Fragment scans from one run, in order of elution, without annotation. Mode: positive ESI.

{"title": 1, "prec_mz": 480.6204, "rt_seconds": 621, "mz_values": [228.272, 270.312, 288.922, 308.371, 314.091, 348.806, 411.724, 412.314, 434.312, 437.349, 459.318, 461.735, 478.327, 478.545], "intensity_values": [76, 73, 71, 90, 100, 73, 88, 73, 80, 84, 90, 84, 80, 82]}

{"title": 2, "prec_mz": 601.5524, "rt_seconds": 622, "mz_values": [117.096, 142.938, 214.154, 278.252, 283.261, 362.936, 439.349, 517.491, 523.279, 524.286, 595.384, 598.400, 598.944, 599.475], "intensity_values": [15, 69, 15, 13, 14, 13, 12, 15, 100, 34, 13, 16, 19, 12]}

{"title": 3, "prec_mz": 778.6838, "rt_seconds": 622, "mz_values": [147.122, 226.953, 313.269, 337.266, 481.292, 497.309, 522.594, 524.623, 653.392, 681.415, 682.413, 709.462, 723.477, 765.509], "intensity_values": [8, 10, 13, 8, 8, 18, 25, 8, 18, 100, 15, 9, 8, 9]}

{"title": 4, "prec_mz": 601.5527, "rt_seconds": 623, "mz_values": [142.938, 226.974, 228.963, 239.234, 256.277, 260.246, 294.972, 342.225, 420.799, 432.838, 523.283, 524.281, 541.290, 599.311], "intensity_values": [71, 14, 11, 17, 11, 13, 12, 11, 14, 13, 100, 15, 20, 11]}

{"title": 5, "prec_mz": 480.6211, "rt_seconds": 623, "mz_values": [162.063, 202.876, 204.023, 226.947, 265.963, 395.216, 413.256], "intensity_values": [88, 86, 100, 86, 88, 83, 98]}

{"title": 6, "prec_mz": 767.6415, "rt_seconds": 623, "mz_values": [111.079, 226.951, 249.018, 291.214, 348.208, 362.924, 365.214, 375.208, 497.313, 498.315, 498.901, 511.293, 577.783, 765.543], "intensity_values": [10, 18, 11, 9, 9, 18, 9, 11, 20, 14, 30, 10, 10, 100]}

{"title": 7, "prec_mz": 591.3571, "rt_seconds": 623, "mz_values": [142.935, 164.919, 182.924, 184.889, 210.926, 212.936, 252.878, 256.915, 277.148, 524.824, 566.719, 588.335, 589.395, 589.430], "intensity_values": [16, 100, 7, 9, 14, 9, 13, 8, 8, 8, 8, 8, 12, 22]}

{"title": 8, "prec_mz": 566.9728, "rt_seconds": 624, "mz_values": [142.938, 144.936, 158.962, 226.948, 268.301, 294.942, 301.215, 362.923, 430.914, 431.910, 523.285, 524.292, 525.287, 564.830], "intensity_values": [100, 20, 19, 27, 13, 14, 10, 21, 20, 10, 58, 35, 17, 9]}

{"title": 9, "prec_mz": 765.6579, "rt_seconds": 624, "mz_values": [158.963, 226.951, 306.125, 378.306, 430.909, 432.394, 497.313, 522.590, 523.591, 566.888, 650.332, 687.954, 692.948, 763.502], "intensity_values": [70, 66, 38, 40, 39, 39, 58, 100, 63, 50, 39, 43, 50, 58]}

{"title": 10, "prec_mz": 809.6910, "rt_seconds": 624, "mz_values": [141.090, 155.114, 158.962, 232.922, 251.196, 282.307, 362.929, 373.206, 400.802, 451.229, 454.320, 477.219, 563.462, 677.456], "intensity_values": [55, 53, 60, 65, 76, 54, 77, 53, 100, 57, 62, 57, 87, 55]}

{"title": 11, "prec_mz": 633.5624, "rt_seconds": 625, "mz_values": [142.936, 146.120, 158.963, 164.919, 226.950, 358.209, 362.929, 430.911, 520.449, 523.282, 600.399, 616.423, 618.415, 631.453], "intensity_values": [50, 29, 49, 100, 56, 37, 42, 56, 40, 36, 71, 29, 64, 45]}

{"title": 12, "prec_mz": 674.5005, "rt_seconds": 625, "mz_values": [125.935, 158.961, 225.004, 266.007, 267.015, 290.864, 358.272, 460.225, 461.204, 518.250, 544.277, 655.525, 656.392, 670.466], "intensity_values": [81, 67, 73, 82, 56, 60, 100, 68, 77, 68, 61, 73, 62, 61]}

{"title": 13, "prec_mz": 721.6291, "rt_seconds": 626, "mz_values": [164.925, 239.097, 257.183, 271.151, 313.266, 314.857, 318.867, 424.411, 508.620, 636.430, 659.252, 718.816, 719.473, 719.818], "intensity_values": [32, 34, 29, 34, 31, 35, 28, 36, 29, 29, 32, 100, 47, 53]}

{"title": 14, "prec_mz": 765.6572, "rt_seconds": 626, "mz_values": [95.088, 142.945, 200.947, 226.953, 273.121, 314.273, 354.894, 365.134, 512.321, 522.589, 524.625, 702.874, 763.512, 765.666], "intensity_values": [58, 55, 58, 100, 51, 45, 46, 49, 60, 82, 49, 64, 58, 81]}

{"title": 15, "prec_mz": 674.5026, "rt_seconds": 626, "mz_values": [125.937, 172.073, 188.068, 223.998, 236.990, 294.039, 299.056, 336.941, 358.274, 430.910, 518.251, 519.251, 530.247, 658.411], "intensity_values": [73, 36, 33, 39, 33, 45, 33, 41, 76, 35, 100, 36, 73, 47]}

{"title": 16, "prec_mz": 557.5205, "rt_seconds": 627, "mz_values": [161.107, 216.927, 218.925, 285.043, 294.935, 421.776, 446.739, 468.022, 498.431, 553.881, 554.376, 554.868, 555.313, 555.468], "intensity_values": [34, 31, 34, 28, 42, 38, 34, 30, 39, 48, 100, 34, 33, 35]}

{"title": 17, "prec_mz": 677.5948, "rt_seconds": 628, "mz_values": [125.937, 236.983, 294.038, 358.269, 359.270, 490.223, 518.253, 519.262, 529.243, 656.392, 657.208, 657.397, 674.405, 675.405], "intensity_values": [42, 18, 18, 41, 22, 16, 75, 47, 16, 16, 16, 16, 100, 50]}

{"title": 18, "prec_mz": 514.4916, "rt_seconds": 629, "mz_values": [203.064, 226.951, 242.922, 310.838, 369.265, 382.407, 452.512, 454.788, 475.461, 476.303, 479.235, 511.539, 511.810, 512.845], "intensity_values": [37, 100, 41, 44, 31, 31, 31, 72, 35, 36, 33, 34, 48, 35]}

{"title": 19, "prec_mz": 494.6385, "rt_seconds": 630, "mz_values": [201.860, 226.951, 242.286, 270.318, 283.177, 288.931, 314.281, 362.353, 380.675, 452.487, 468.340, 471.786, 489.293, 492.557], "intensity_values": [18, 95, 24, 33, 20, 20, 21, 18, 18, 36, 20, 21, 22, 100]}

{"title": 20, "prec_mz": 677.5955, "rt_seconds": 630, "mz_values": [125.936, 200.949, 212.064, 295.047, 358.271, 359.268, 518.251, 519.248, 520.261, 657.387, 658.406, 674.401, 675.404, 675.465], "intensity_values": [15, 15, 15, 22, 13, 16, 100, 13, 13, 14, 14, 85, 33, 18]}

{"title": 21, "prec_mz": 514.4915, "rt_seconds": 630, "mz_values": [128.957, 162.941, 174.930, 226.948, 244.927, 303.270, 321.655, 378.906, 444.856, 461.248, 474.480, 485.282, 511.288, 512.323], "intensity_values": [53, 68, 64, 100, 87, 61, 53, 63, 61, 64, 64, 65, 79, 54]}

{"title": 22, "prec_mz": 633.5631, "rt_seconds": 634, "mz_values": [146.116, 164.920, 210.921, 226.953, 243.129, 294.933, 362.927, 430.916, 498.901, 536.446, 591.259, 616.400, 618.413, 630.865], "intensity_values": [31, 34, 36, 100, 36, 36, 92, 94, 31, 31, 37, 44, 37, 34]}

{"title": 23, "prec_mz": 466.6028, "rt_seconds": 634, "mz_values": [118.055, 134.086, 149.021, 158.972, 192.068, 214.250, 219.104, 226.948, 240.275, 329.248, 421.318, 426.267, 459.399, 463.756], "intensity_values": [77, 66, 56, 56, 68, 54, 54, 100, 58, 61, 65, 52, 55, 63]}

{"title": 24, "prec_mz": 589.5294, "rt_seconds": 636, "mz_values": [125.100, 142.934, 164.920, 182.217, 184.890, 210.927, 215.088, 231.101, 450.850, 456.834, 522.316, 548.054, 587.426, 587.622], "intensity_values": [11, 14, 100, 11, 13, 17, 18, 10, 11, 13, 12, 12, 17, 13]}

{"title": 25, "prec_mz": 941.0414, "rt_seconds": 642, "mz_values": [148.927, 161.125, 164.929, 226.952, 233.187, 483.365, 518.276, 522.594, 523.602, 524.611, 578.860, 789.910, 891.441, 939.440], "intensity_values": [7, 7, 8, 18, 7, 6, 7, 100, 54, 21, 7, 7, 8, 8]}

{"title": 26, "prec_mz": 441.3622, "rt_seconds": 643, "mz_values": [277.149, 305.173, 307.151, 337.943, 359.220, 369.181, 371.158, 385.049, 386.362, 438.287, 438.444, 438.502, 439.276, 439.510], "intensity_values": [19, 19, 22, 20, 20, 20, 30, 21, 23, 20, 24, 100, 27, 84]}

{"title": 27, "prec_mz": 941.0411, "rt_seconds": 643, "mz_values": [158.965, 226.950, 330.243, 395.237, 430.911, 431.915, 445.256, 494.569, 509.578, 522.598, 522.693, 523.600, 524.603, 838.330], "intensity_values": [6, 17, 6, 6, 10, 6, 7, 7, 9, 100, 6, 46, 9, 6]}

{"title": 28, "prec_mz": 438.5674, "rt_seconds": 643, "mz_values": [173.135, 198.964, 222.129, 268.305, 301.171, 312.123, 327.831, 371.177, 372.166, 391.310, 395.281, 430.737, 436.300, 436.356], "intensity_values": [55, 47, 47, 100, 48, 62, 45, 55, 48, 45, 51, 48, 58, 73]}

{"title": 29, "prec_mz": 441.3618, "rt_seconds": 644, "mz_values": [271.166, 287.315, 310.889, 365.142, 370.110, 372.176, 394.156, 407.218, 412.245, 438.283, 438.502, 438.766, 439.436, 439.505], "intensity_values": [26, 19, 19, 18, 21, 19, 18, 22, 20, 35, 95, 18, 20, 100]}

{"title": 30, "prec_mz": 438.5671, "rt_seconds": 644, "mz_values": [139.029, 157.108, 243.285, 270.045, 301.181, 329.235, 357.016, 371.157, 436.442, 436.485], "intensity_values": [76, 76, 68, 59, 71, 73, 69, 100, 54, 47]}

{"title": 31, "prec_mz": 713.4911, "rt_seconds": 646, "mz_values": [154.933, 226.952, 288.997, 294.937, 325.184, 442.869, 457.252, 584.278, 589.533, 611.414, 656.396, 697.745, 710.927, 711.414], "intensity_values": [21, 100, 19, 25, 20, 19, 19, 21, 20, 19, 18, 18, 19, 34]}

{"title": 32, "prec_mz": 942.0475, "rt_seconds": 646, "mz_values": [158.977, 159.975, 217.966, 226.952, 438.499, 507.692, 518.248, 522.597, 522.717, 523.603, 524.603, 702.858, 812.421, 875.158], "intensity_values": [6, 6, 5, 15, 5, 5, 12, 100, 6, 35, 14, 7, 5, 5]}

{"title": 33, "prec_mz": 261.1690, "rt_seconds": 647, "mz_values": [113.060, 132.043, 188.982, 190.981, 192.020, 217.884, 235.891, 259.120, 259.160], "intensity_values": [60, 58, 100, 56, 84, 56, 67, 62, 62]}

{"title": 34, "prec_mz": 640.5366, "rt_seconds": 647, "mz_values": [158.968, 258.219, 319.284, 372.171, 441.322, 451.261, 589.323, 611.441, 620.437, 621.445, 637.290, 637.434, 638.433, 638.685], "intensity_values": [57, 63, 56, 53, 57, 60, 66, 68, 80, 85, 56, 64, 57, 100]}

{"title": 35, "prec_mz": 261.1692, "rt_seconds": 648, "mz_values": [69.066, 104.014, 106.111, 108.909, 145.954, 179.992, 190.979, 191.034, 220.096, 243.883, 249.129, 259.077, 259.115], "intensity_values": [51, 51, 70, 87, 70, 54, 59, 71, 52, 64, 74, 71, 100]}

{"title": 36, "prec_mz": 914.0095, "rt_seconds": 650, "mz_values": [226.951, 227.055, 362.932, 419.262, 494.567, 495.568, 496.570, 627.261, 711.307, 713.386, 714.393, 742.386, 743.403, 911.587], "intensity_values": [14, 9, 10, 10, 100, 91, 16, 11, 12, 15, 11, 10, 11, 26]}

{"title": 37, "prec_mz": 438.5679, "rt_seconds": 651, "mz_values": [162.103, 170.113, 214.252, 253.870, 273.913, 284.702, 307.885, 316.156, 319.189, 322.865, 371.167, 399.253, 406.218, 434.510], "intensity_values": [35, 41, 33, 45, 32, 34, 34, 39, 32, 34, 100, 39, 34, 32]}

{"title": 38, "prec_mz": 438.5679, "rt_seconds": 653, "mz_values": [184.892, 213.243, 215.255, 223.099, 242.293, 244.292, 253.861, 301.176, 315.167, 335.047, 371.162, 394.875, 433.085, 435.058], "intensity_values": [44, 43, 58, 45, 44, 46, 45, 100, 41, 45, 71, 44, 67, 42]}

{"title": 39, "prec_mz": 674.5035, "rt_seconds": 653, "mz_values": [125.935, 226.948, 304.261, 336.935, 406.201, 477.254, 502.220, 503.225, 509.235, 518.254, 532.267, 640.434, 640.943, 671.396], "intensity_values": [20, 6, 10, 6, 8, 6, 100, 28, 7, 6, 9, 6, 6, 7]}

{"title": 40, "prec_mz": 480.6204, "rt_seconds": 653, "mz_values": [228.265, 236.103, 242.283, 256.296, 273.216, 291.237, 292.158, 310.342, 311.914, 345.924, 441.295, 442.302, 473.764, 478.536], "intensity_values": [56, 63, 48, 56, 46, 53, 49, 53, 56, 53, 100, 86, 57, 53]}

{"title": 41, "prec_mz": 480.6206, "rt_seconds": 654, "mz_values": [229.270, 247.237, 255.227, 284.320, 315.150, 316.310, 413.135, 432.109, 441.300, 442.292, 444.315, 477.393, 478.283, 478.481], "intensity_values": [30, 29, 27, 35, 29, 39, 28, 31, 100, 44, 35, 34, 37, 37]}

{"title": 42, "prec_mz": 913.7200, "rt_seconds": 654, "mz_values": [226.951, 265.956, 292.965, 430.916, 439.166, 494.566, 495.569, 513.309, 522.602, 656.395, 713.391, 714.391, 909.641, 911.563], "intensity_values": [26, 23, 24, 23, 22, 100, 76, 36, 31, 28, 31, 47, 29, 26]}

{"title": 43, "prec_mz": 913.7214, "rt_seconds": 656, "mz_values": [345.020, 362.918, 494.566, 495.567, 504.844, 522.581, 566.880, 583.251, 713.386, 781.375, 849.369, 850.439, 911.584, 911.659], "intensity_values": [23, 18, 100, 23, 16, 15, 23, 14, 48, 14, 18, 15, 15, 15]}

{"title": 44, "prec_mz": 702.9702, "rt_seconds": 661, "mz_values": [158.964, 159.965, 226.951, 362.927, 430.913, 473.926, 498.906, 524.259, 568.977, 653.488, 669.488, 698.986, 699.498, 700.547], "intensity_values": [17, 7, 100, 24, 34, 9, 28, 7, 9, 8, 8, 9, 11, 10]}

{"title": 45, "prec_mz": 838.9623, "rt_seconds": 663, "mz_values": [68.929, 158.967, 164.915, 226.950, 362.925, 430.911, 439.514, 496.286, 497.799, 524.596, 566.890, 692.858, 702.862, 773.389], "intensity_values": [9, 15, 9, 100, 20, 19, 14, 8, 10, 9, 26, 9, 22, 9]}

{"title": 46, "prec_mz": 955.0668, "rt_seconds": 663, "mz_values": [226.951, 270.994, 346.050, 391.025, 409.168, 522.596, 523.600, 523.698, 524.607, 524.846, 566.884, 651.849, 805.342, 816.830], "intensity_values": [23, 10, 10, 10, 13, 100, 54, 11, 12, 15, 10, 13, 10, 11]}

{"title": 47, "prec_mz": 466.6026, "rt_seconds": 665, "mz_values": [173.158, 183.099, 197.980, 226.950, 259.287, 265.961, 365.800, 397.332, 426.854, 463.297, 463.786, 464.253, 464.302, 464.513], "intensity_values": [33, 31, 32, 37, 29, 37, 27, 27, 30, 63, 39, 33, 100, 33]}

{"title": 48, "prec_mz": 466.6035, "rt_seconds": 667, "mz_values": [127.151, 184.883, 200.953, 206.040, 226.955, 228.262, 231.891, 242.247, 243.118, 265.969, 463.296, 463.388, 464.501, 465.081], "intensity_values": [51, 53, 63, 62, 83, 57, 50, 75, 68, 100, 54, 51, 78, 54]}

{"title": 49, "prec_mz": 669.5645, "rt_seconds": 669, "mz_values": [219.933, 226.951, 235.134, 283.267, 362.923, 430.918, 434.951, 472.176, 522.611, 553.478, 625.448, 633.425, 666.996, 667.397], "intensity_values": [36, 100, 57, 49, 45, 57, 30, 29, 29, 31, 29, 42, 46, 48]}

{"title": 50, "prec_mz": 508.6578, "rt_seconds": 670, "mz_values": [226.952, 254.274, 256.298, 257.320, 260.892, 270.318, 287.149, 306.888, 346.791, 371.164, 441.292, 478.311, 506.406, 506.566], "intensity_values": [68, 52, 70, 43, 39, 47, 43, 40, 43, 70, 48, 49, 37, 100]}

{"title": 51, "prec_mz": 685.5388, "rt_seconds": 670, "mz_values": [123.093, 164.923, 269.153, 283.261, 293.163, 352.921, 494.559, 519.356, 546.270, 554.764, 569.883, 617.357, 642.388, 683.441], "intensity_values": [29, 39, 29, 28, 27, 26, 55, 29, 32, 27, 30, 27, 27, 100]}

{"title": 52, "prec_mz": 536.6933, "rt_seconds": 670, "mz_values": [129.990, 242.274, 243.288, 284.301, 428.332, 444.751, 453.205, 453.789, 487.020, 494.506, 519.580, 520.584, 534.343, 534.596], "intensity_values": [48, 48, 47, 87, 49, 52, 51, 70, 64, 51, 49, 48, 74, 100]}

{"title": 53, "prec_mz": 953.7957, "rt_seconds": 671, "mz_values": [182.227, 226.953, 229.150, 245.161, 252.876, 362.933, 498.906, 503.276, 522.596, 523.600, 524.733, 590.838, 821.330, 831.043], "intensity_values": [26, 38, 26, 27, 35, 24, 23, 23, 100, 30, 24, 24, 24, 27]}

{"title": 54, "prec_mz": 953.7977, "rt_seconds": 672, "mz_values": [157.068, 226.951, 281.277, 294.934, 467.254, 522.600, 523.602, 524.598, 661.481, 724.514, 748.516, 749.513, 769.502, 785.812], "intensity_values": [32, 100, 26, 25, 27, 85, 61, 24, 29, 26, 63, 41, 26, 24]}

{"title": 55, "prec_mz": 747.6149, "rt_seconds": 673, "mz_values": [360.283, 362.924, 423.269, 472.912, 494.565, 495.558, 504.838, 698.389, 709.384, 711.376, 744.406, 744.836, 745.257, 745.839], "intensity_values": [60, 58, 50, 46, 72, 65, 43, 46, 78, 47, 47, 100, 48, 71]}

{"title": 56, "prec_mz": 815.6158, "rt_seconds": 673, "mz_values": [174.948, 226.953, 270.106, 286.229, 427.145, 429.773, 498.906, 522.590, 524.453, 747.497, 748.506, 770.855, 812.568, 813.564], "intensity_values": [10, 12, 8, 8, 9, 8, 8, 10, 9, 100, 53, 9, 25, 8]}

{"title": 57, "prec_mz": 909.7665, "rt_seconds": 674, "mz_values": [226.952, 294.941, 362.926, 494.567, 495.575, 522.600, 523.609, 566.888, 634.873, 702.860, 703.857, 747.520, 770.857, 796.252], "intensity_values": [100, 34, 36, 67, 23, 17, 18, 27, 30, 20, 16, 15, 25, 15]}

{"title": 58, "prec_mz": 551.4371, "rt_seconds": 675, "mz_values": [108.950, 188.068, 270.326, 356.884, 398.912, 433.114, 441.217, 473.318, 475.300, 481.260, 497.278, 498.286, 548.602, 549.330], "intensity_values": [7, 7, 10, 7, 9, 7, 12, 7, 7, 10, 100, 30, 8, 7]}

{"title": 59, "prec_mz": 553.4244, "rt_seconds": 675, "mz_values": [240.114, 298.348, 362.925, 441.221, 442.218, 455.313, 497.280, 498.284, 499.291, 512.519, 538.306, 550.630, 551.359, 551.629], "intensity_values": [2, 2, 3, 6, 2, 4, 100, 30, 4, 2, 2, 9, 10, 9]}

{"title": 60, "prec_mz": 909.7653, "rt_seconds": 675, "mz_values": [164.915, 226.952, 265.966, 294.931, 312.305, 362.929, 430.913, 432.920, 494.567, 498.895, 522.608, 634.881, 702.871, 770.854], "intensity_values": [25, 100, 25, 21, 15, 30, 22, 16, 37, 18, 15, 25, 20, 35]}

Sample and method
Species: Cyanobacteria
Acquired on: maXis
Preparation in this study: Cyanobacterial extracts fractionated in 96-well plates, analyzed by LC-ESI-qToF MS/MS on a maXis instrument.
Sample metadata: method: LC-ESI-qToF MS/MS, maXis
Title: Cyanobacteria
